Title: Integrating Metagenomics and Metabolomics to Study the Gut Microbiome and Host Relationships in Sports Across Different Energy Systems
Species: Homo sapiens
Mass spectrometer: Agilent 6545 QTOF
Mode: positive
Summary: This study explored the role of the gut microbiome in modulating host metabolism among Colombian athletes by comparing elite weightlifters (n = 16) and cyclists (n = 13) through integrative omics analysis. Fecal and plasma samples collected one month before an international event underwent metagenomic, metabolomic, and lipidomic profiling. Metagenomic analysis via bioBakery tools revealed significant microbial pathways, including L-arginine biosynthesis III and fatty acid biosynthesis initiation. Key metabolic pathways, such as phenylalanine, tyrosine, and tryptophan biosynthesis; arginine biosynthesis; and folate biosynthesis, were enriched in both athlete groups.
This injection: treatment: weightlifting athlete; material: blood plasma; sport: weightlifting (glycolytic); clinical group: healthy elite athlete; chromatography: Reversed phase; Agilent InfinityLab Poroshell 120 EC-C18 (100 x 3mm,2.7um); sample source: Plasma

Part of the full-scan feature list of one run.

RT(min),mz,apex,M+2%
13.04,302.020,3.3e3,-
13.04,74.938,1.6e3,-
13.04,140.069,1.3e3,-
13.04,445.331,1.1e3,-
13.06,232.170,2.9e3,-
13.06,617.427,2.0e3,-
13.06,101.060,1.5e3,-
13.06,905.510,1.2e3,-
13.06,67.998,1.1e3,-
13.08,406.330,1.7e3,-
13.09,905.482,2.2e3,-
13.09,59.931,1.9e3,-
13.09,123.116,1.4e3,-
13.09,115.964,1.3e3,-
13.11,573.401,2.4e3,-
13.11,762.558,1.8e3,-
13.11,503.335,1.7e3,-
13.11,191.144,1.6e3,-
13.11,399.253,1.3e3,-
13.11,860.500,1.2e3,96
13.11,285.335,1.2e3,-
13.11,338.377,1.2e3,-
13.11,899.499,1.1e3,-
13.13,504.307,6.6e3,-
13.13,281.248,4.1e3,-
13.13,768.552,3.7e3,-
13.13,538.245,3.3e3,-
13.13,464.315,3.2e3,-
13.13,249.186,2.3e3,-
13.13,165.091,2.1e3,-
13.13,341.288,2.0e3,-
13.13,223.170,1.8e3,-
13.13,517.371,1.7e3,-
13.13,491.373,1.7e3,-
13.13,781.608,1.6e3,-
13.13,95.086,1.4e3,-
13.13,98.973,1.3e3,-
13.13,505.350,1.3e3,-
13.13,883.498,1.2e3,-
13.14,512.416,7.0e3,-
